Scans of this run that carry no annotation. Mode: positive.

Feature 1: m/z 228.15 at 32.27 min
(226.162,51), (226.158,51), (202.868,60), (165.068,47), (157.101,65), (157.097,50), (145.097,39), (143.084,47), (143.080,49), (137.961,46), (133.099,44), (133.064,55), (131.082,55), (129.067,46), (128.060,40), (119.084,83), (119.079,41), (115.961,100), (107.083,43), (107.049,42), (105.066,89), (96.938,49), (95.084,50), (93.070,70), (91.054,69), (91.051,73), (81.071,47), (81.069,43), (79.054,82), (77.037,81), (74.936,62), (74.934,53), (69.070,39), (57.069,69), (55.055,45), (55.052,67)

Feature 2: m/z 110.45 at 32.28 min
(103.954,2), (100.954,2), (98.960,7), (91.052,2), (83.936,4), (77.037,4), (74.936,3), (72.935,2), (64.926,4), (62.928,18), (61.927,4), (61.925,2), (59.930,32), (59.072,4), (58.064,6), (57.934,100)

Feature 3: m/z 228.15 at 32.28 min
(226.158,51), (202.868,52), (202.864,54), (179.086,37), (165.067,38), (159.115,41), (157.099,32), (157.096,35), (143.085,37), (143.080,37), (133.101,37), (129.067,37), (121.098,34), (120.054,40), (119.085,51), (119.082,65), (117.069,36), (115.962,87), (115.959,65), (105.072,38), (105.068,100), (96.936,34), (95.085,37), (93.072,43), (93.067,49), (91.054,56), (79.056,48), (79.054,49), (77.037,55), (77.035,52), (74.937,54), (74.935,65), (69.069,33), (67.053,41), (57.070,43), (55.053,73)

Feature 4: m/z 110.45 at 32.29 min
(103.954,2), (100.954,3), (98.960,7), (91.052,2), (83.936,4), (77.037,3), (74.936,2), (64.926,4), (62.928,22), (61.926,3), (59.930,33), (59.073,4), (58.064,7), (57.934,100), (55.933,2)

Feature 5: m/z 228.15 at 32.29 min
(202.868,72), (202.862,54), (179.084,43), (179.080,48), (165.068,36), (159.111,45), (155.082,50), (145.097,38), (143.082,58), (131.084,63), (129.068,39), (121.099,35), (120.056,36), (119.087,47), (119.084,67), (119.081,61), (115.962,100), (107.085,38), (107.082,46), (107.046,37), (105.069,54), (105.066,54), (96.934,34), (93.072,51), (93.067,59), (91.052,88), (81.070,47), (81.067,58), (79.051,78), (77.038,79), (77.036,75), (74.937,77), (67.054,41), (57.070,53), (57.068,58), (55.052,88)

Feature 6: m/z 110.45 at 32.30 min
(100.954,3), (98.960,8), (91.054,2), (83.936,3), (77.037,3), (74.937,2), (64.926,4), (62.928,21), (61.927,3), (59.930,33), (59.072,4), (58.063,6), (57.934,100)

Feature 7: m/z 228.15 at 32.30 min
(207.030,32), (202.868,67), (202.862,47), (179.080,41), (165.070,40), (157.097,35), (145.097,43), (143.082,39), (131.082,38), (129.067,39), (121.098,38), (119.085,57), (119.081,43), (117.070,31), (117.067,33), (115.967,33), (115.964,87), (115.961,100), (109.102,33), (107.083,58), (107.047,39), (105.066,68), (96.936,32), (95.085,43), (93.069,59), (93.066,54), (91.054,63), (91.051,59), (81.069,45), (79.054,67), (77.037,87), (74.938,57), (74.936,56), (67.053,35), (57.068,54), (55.053,61)

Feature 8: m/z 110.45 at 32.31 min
(103.954,2), (100.956,2), (98.960,8), (91.052,2), (83.938,3), (77.037,3), (74.936,2), (72.936,2), (64.927,4), (62.928,21), (61.927,3), (59.930,35), (59.072,4), (58.064,5), (57.934,100)

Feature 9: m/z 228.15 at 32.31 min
(215.888,44), (202.874,28), (202.868,58), (159.113,34), (157.101,43), (157.097,28), (143.082,43), (137.961,40), (133.098,34), (131.084,30), (129.070,29), (129.067,28), (121.102,28), (121.099,33), (120.056,28), (119.087,38), (119.082,48), (117.067,35), (117.064,28), (115.962,100), (107.085,29), (107.049,31), (105.066,47), (93.067,55), (91.055,45), (91.052,44), (81.070,34), (81.067,31), (79.051,39), (77.037,57), (74.936,52), (69.069,29), (67.051,34), (57.070,50), (55.054,58), (55.052,51)

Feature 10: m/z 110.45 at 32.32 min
(103.953,2), (100.954,3), (98.960,9), (91.054,3), (83.936,3), (77.037,4), (74.937,3), (72.936,2), (64.926,4), (62.928,20), (61.927,3), (59.930,31), (59.072,4), (58.064,7), (57.934,100)

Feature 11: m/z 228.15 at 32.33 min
(202.866,52), (165.067,42), (157.101,69), (155.070,42), (145.099,42), (143.087,52), (143.083,67), (137.965,49), (131.082,44), (129.071,38), (129.068,37), (129.065,34), (121.099,42), (121.064,32), (120.052,40), (119.085,68), (117.069,34), (115.962,100), (107.082,37), (107.047,39), (105.071,59), (105.068,68), (95.083,39), (93.069,72), (91.052,62), (81.069,50), (79.055,47), (79.051,59), (77.040,68), (77.036,63), (74.940,33), (74.937,86), (67.053,36), (57.070,54), (57.068,60), (55.053,77)

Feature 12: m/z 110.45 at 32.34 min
(103.954,3), (100.956,2), (98.961,7), (91.052,3), (83.938,3), (79.052,2), (77.037,4), (74.936,2), (72.936,2), (64.926,4), (62.928,22), (61.926,4), (59.930,33), (59.072,5), (58.064,7), (57.934,100), (51.022,2)

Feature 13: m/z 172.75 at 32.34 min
(158.151,14), (135.045,16), (135.042,16), (131.961,12), (131.082,14), (129.071,14), (129.068,12), (129.065,13), (128.963,13), (128.960,15), (128.059,14), (126.967,33), (126.963,25), (119.084,13), (117.067,14), (115.052,17), (107.049,15), (105.069,22), (105.065,17), (103.954,21), (99.967,15), (98.960,22), (91.056,22), (91.054,28), (83.930,13), (83.927,12), (79.052,15), (77.038,16), (77.036,16), (64.926,58), (62.929,100), (57.935,18), (57.933,19), (57.069,17), (57.067,17), (55.053,21)

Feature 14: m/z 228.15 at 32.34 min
(226.160,46), (202.870,65), (202.866,68), (196.114,42), (179.084,34), (157.099,57), (157.095,40), (145.099,32), (143.085,55), (143.082,45), (142.074,38), (137.965,34), (133.098,31), (133.064,32), (133.060,33), (129.066,48), (119.087,51), (119.082,54), (115.964,100), (107.049,41), (107.046,34), (105.068,56), (98.960,37), (96.937,33), (93.069,49), (91.054,61), (91.050,48), (81.070,43), (81.067,37), (79.052,61), (77.037,77), (74.940,32), (74.936,78), (67.051,35), (57.068,43), (55.053,64)

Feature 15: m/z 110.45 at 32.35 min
(103.953,3), (100.956,2), (100.953,2), (98.961,7), (98.959,7), (91.052,3), (83.938,3), (77.037,4), (74.936,3), (72.935,2), (64.926,4), (62.928,22), (61.926,3), (59.930,33), (59.072,4), (58.064,6), (57.934,100), (55.934,2)

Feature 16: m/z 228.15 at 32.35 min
(226.158,59), (202.872,51), (202.866,70), (173.132,41), (157.099,65), (155.068,41), (143.084,100), (137.965,59), (137.961,36), (133.062,56), (131.089,41), (129.070,56), (128.059,41), (120.052,39), (119.087,70), (119.082,57), (115.961,94), (107.083,39), (107.049,44), (105.068,66), (95.084,48), (93.067,71), (91.056,46), (91.051,48), (81.067,39), (79.054,55), (77.038,74), (77.036,75), (76.931,37), (74.936,67), (67.055,66), (67.053,37), (57.934,57), (57.069,86), (55.054,51), (55.051,48)

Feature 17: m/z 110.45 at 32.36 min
(103.954,3), (100.956,3), (98.960,8), (91.054,2), (91.051,2), (83.936,4), (77.037,4), (74.936,2), (72.936,2), (64.926,4), (62.928,22), (61.926,4), (59.930,37), (59.072,5), (58.064,7), (57.934,100)

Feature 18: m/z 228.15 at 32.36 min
(226.158,73), (202.872,62), (202.866,77), (190.999,39), (165.068,45), (157.099,78), (155.082,38), (155.075,38), (143.082,89), (133.099,38), (133.068,41), (133.062,49), (131.082,42), (129.070,60), (129.065,47), (128.060,59), (119.082,80), (117.067,58), (115.967,61), (115.962,99), (115.959,78), (107.085,42), (107.082,45), (107.049,58), (105.068,87), (93.069,55), (91.054,86), (91.050,47), (81.067,40), (79.054,48), (77.037,77), (74.938,65), (74.936,100), (67.054,39), (57.068,77), (55.053,70)

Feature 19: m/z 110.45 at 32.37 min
(103.954,3), (100.954,4), (98.960,8), (91.055,3), (91.052,3), (83.936,3), (77.037,4), (74.936,3), (72.936,3), (64.926,5), (62.928,25), (61.927,3), (59.930,37), (59.072,4), (58.063,6), (57.934,100), (51.022,3)

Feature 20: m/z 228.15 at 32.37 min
(226.160,62), (226.154,61), (202.868,64), (202.860,35), (196.114,33), (181.100,33), (165.069,42), (165.056,42), (159.113,31), (157.099,54), (143.087,65), (143.082,100), (133.060,38), (129.068,94), (128.059,45), (121.099,32), (119.088,39), (119.084,55), (119.081,43), (115.961,100), (107.084,41), (107.050,37), (107.046,35), (105.068,55), (93.069,59), (91.054,81), (91.050,41), (79.055,38), (79.051,44), (77.040,72), (77.037,65), (74.937,61), (67.053,51), (57.069,63), (57.067,52), (55.053,64)

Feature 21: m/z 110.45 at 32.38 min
(100.956,3), (100.953,2), (98.960,8), (91.055,2), (91.052,3), (83.936,3), (79.053,2), (77.037,4), (74.937,3), (74.935,2), (64.926,5), (62.928,19), (61.927,3), (59.930,34), (59.072,3), (58.064,6), (57.934,100)

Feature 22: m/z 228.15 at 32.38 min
(226.158,83), (215.881,44), (202.870,91), (202.866,84), (171.115,47), (157.101,65), (157.097,72), (155.080,55), (155.068,42), (145.099,45), (143.085,63), (143.080,81), (137.961,55), (133.060,52), (129.071,46), (129.067,63), (128.059,41), (120.051,47), (119.085,100), (119.082,60), (115.961,99), (115.051,42), (107.049,59), (105.069,60), (95.085,63), (93.069,71), (91.055,58), (91.052,82), (81.070,50), (79.051,65), (79.049,42), (77.037,76), (74.935,74), (69.069,51), (57.069,96), (55.053,77)

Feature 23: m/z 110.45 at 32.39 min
(103.953,3), (100.955,3), (98.960,7), (91.054,3), (83.939,2), (83.936,3), (79.053,2), (77.037,5), (74.936,3), (72.936,2), (64.926,4), (62.928,23), (61.926,3), (59.930,32), (59.072,4), (58.063,6), (57.934,100), (51.022,2)

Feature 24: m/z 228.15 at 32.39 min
(226.158,61), (226.152,59), (202.870,57), (202.866,55), (202.860,40), (179.080,36), (165.067,51), (157.099,50), (157.094,38), (155.082,35), (145.099,34), (143.087,53), (143.082,63), (142.075,35), (137.963,46), (137.960,37), (133.065,35), (131.086,39), (129.070,54), (129.063,40), (128.061,47), (119.087,46), (119.082,100), (117.067,35), (115.962,83), (107.085,36), (105.068,66), (95.085,34), (93.069,49), (91.052,62), (79.055,49), (79.051,73), (77.037,65), (74.936,62), (57.069,53), (55.052,88)

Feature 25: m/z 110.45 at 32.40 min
(103.954,2), (100.956,2), (98.960,7), (91.054,3), (83.936,4), (77.037,4), (74.937,3), (72.936,2), (64.926,4), (62.929,20), (61.926,3), (59.930,33), (59.071,3), (58.064,6), (57.934,100)

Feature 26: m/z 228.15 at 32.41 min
(226.162,41), (202.868,74), (190.997,30), (165.070,30), (157.097,38), (155.086,31), (155.072,31), (143.085,45), (137.963,35), (133.098,34), (133.060,39), (131.082,34), (129.068,40), (129.065,35), (120.056,38), (119.088,46), (119.084,47), (117.067,42), (115.967,58), (115.961,100), (115.054,48), (107.047,32), (105.072,43), (105.069,53), (93.070,66), (91.055,47), (91.052,55), (79.053,61), (77.040,51), (77.037,64), (74.938,60), (74.936,58), (69.068,33), (57.070,53), (57.068,60), (55.053,68)

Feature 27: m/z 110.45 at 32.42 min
(103.954,3), (100.954,3), (98.961,7), (98.958,6), (91.052,3), (83.936,4), (79.052,2), (77.037,5), (74.936,2), (72.936,2), (65.038,2), (64.926,4), (62.928,23), (61.927,3), (59.930,39), (59.072,4), (58.064,6), (57.934,100), (55.934,2)

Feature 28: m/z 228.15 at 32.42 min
(226.153,39), (202.865,68), (179.087,42), (167.086,49), (165.068,43), (159.113,42), (157.099,42), (155.084,40), (155.070,38), (143.082,51), (133.097,45), (131.085,49), (129.066,44), (121.097,46), (120.052,45), (119.085,46), (119.081,56), (117.067,51), (115.961,100), (107.046,44), (105.072,38), (105.069,67), (93.070,69), (93.066,51), (91.056,53), (91.054,73), (91.051,64), (81.067,48), (79.055,57), (79.051,49), (77.037,65), (74.938,44), (74.936,94), (57.069,59), (57.067,51), (55.053,55)

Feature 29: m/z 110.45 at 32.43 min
(103.954,3), (100.954,3), (98.961,8), (91.054,3), (83.936,4), (77.037,5), (74.936,3), (72.936,3), (64.926,6), (62.928,22), (61.926,4), (59.930,36), (59.072,4), (58.064,7), (57.934,100), (51.023,2)

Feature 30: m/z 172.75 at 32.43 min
(135.043,12), (135.040,20), (129.068,11), (128.961,10), (128.958,11), (128.062,11), (128.059,15), (126.965,28), (119.084,13), (119.081,12), (115.052,15), (107.048,12), (107.046,11), (105.952,11), (105.071,12), (105.068,22), (103.954,18), (102.089,10), (100.956,12), (98.960,17), (91.052,36), (83.929,16), (79.054,14), (79.051,12), (77.037,15), (67.935,10), (67.053,12), (64.926,60), (62.928,100), (59.930,12), (58.940,12), (57.934,22), (57.932,11), (57.069,16), (55.053,17), (55.051,16)

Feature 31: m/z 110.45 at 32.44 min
(103.954,2), (100.957,3), (98.961,8), (91.052,3), (83.936,4), (77.037,4), (74.937,3), (72.936,2), (64.926,4), (62.928,20), (61.926,4), (59.930,37), (59.072,4), (58.064,6), (57.934,100), (51.022,2)

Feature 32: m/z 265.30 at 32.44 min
(263.081,19), (256.305,20), (256.301,38), (256.292,19), (230.877,18), (217.884,15), (217.880,18), (215.889,26), (215.885,24), (204.864,32), (202.877,14), (202.873,27), (202.867,39), (192.872,14), (173.133,16), (144.174,20), (119.958,14), (118.869,21), (117.963,14), (117.960,32), (117.957,34), (117.954,30), (116.879,14), (116.876,15), (116.873,13), (115.965,51), (115.962,100), (81.067,18), (76.929,21), (74.937,29), (74.935,28), (71.087,24), (71.084,14), (57.071,22), (57.069,28), (55.053,15)

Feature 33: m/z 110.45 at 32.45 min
(103.955,2), (100.957,2), (100.954,3), (98.961,8), (98.958,7), (91.054,2), (83.938,3), (77.037,5), (74.937,3), (72.936,2), (64.926,4), (62.928,22), (61.926,4), (59.930,32), (59.072,4), (58.064,6), (57.934,100), (51.023,2)

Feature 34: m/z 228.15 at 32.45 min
(226.164,37), (215.885,41), (207.032,36), (202.867,83), (202.863,66), (199.869,37), (167.858,34), (165.066,42), (157.099,38), (145.101,59), (133.097,43), (131.084,47), (129.066,34), (128.062,38), (120.055,38), (120.052,34), (119.085,69), (119.081,39), (115.964,100), (115.961,98), (105.071,41), (105.068,60), (96.935,36), (93.069,56), (93.066,49), (91.052,68), (81.067,40), (79.052,56), (77.037,51), (74.936,69), (71.939,34), (67.053,36), (58.063,34), (57.933,37), (57.068,46), (55.054,48)

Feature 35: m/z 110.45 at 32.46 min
(103.954,3), (100.954,3), (98.961,7), (98.959,7), (91.054,2), (83.935,4), (77.037,4), (74.936,3), (64.926,4), (62.928,20), (61.926,3), (59.930,34), (59.072,4), (58.064,6), (57.934,100), (51.022,2)

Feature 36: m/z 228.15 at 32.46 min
(202.870,65), (202.862,39), (171.117,41), (157.099,33), (155.084,45), (143.084,52), (137.966,44), (129.071,43), (128.059,41), (126.967,35), (120.055,38), (119.084,50), (115.961,100), (107.083,32), (107.046,45), (105.068,60), (105.064,54), (96.937,49), (96.934,45), (93.071,40), (93.067,75), (91.056,35), (91.054,67), (91.051,45), (83.049,37), (81.070,36), (81.067,34), (79.056,35), (79.054,67), (77.037,71), (77.035,38), (74.937,69), (69.068,32), (57.933,31), (57.067,35), (55.053,82)

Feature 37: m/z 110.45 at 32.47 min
(103.954,3), (100.956,2), (98.960,6), (91.052,2), (83.935,3), (77.037,4), (74.937,2), (72.936,2), (64.926,4), (62.928,19), (61.927,3), (59.930,33), (59.072,4), (58.064,6), (57.934,100)

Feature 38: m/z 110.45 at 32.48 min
(103.955,2), (103.953,2), (100.956,3), (98.960,9), (91.052,2), (83.938,3), (83.935,3), (77.037,4), (74.936,3), (72.936,3), (64.926,5), (62.928,24), (61.927,3), (59.930,39), (59.072,4), (58.064,7), (57.934,100), (55.933,2), (51.023,3)

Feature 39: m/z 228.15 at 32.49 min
(215.889,35), (215.885,31), (202.873,35), (202.865,78), (202.859,32), (157.101,40), (157.097,36), (145.099,31), (143.089,34), (143.083,45), (137.961,38), (135.115,34), (128.057,37), (120.055,43), (120.052,41), (119.085,32), (119.082,49), (115.961,100), (107.086,32), (107.083,32), (107.048,41), (105.068,52), (96.938,32), (93.067,80), (91.052,69), (81.070,36), (79.054,50), (79.050,33), (77.038,71), (74.936,81), (74.933,39), (67.053,33), (57.069,45), (57.067,34), (55.054,56), (55.052,75)

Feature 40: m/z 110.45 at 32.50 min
(103.953,2), (100.954,3), (98.960,8), (91.052,2), (83.936,4), (77.037,4), (74.936,2), (64.926,5), (62.928,22), (61.926,4), (59.930,32), (59.072,4), (59.070,3), (58.064,5), (57.934,100)

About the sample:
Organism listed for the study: Water
Study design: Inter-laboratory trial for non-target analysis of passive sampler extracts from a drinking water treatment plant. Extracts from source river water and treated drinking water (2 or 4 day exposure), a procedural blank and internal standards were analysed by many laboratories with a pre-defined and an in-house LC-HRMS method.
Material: drinking water passive sampler extract
Method: in-house method, reversed-phase LC-HRMS
Tags: Network
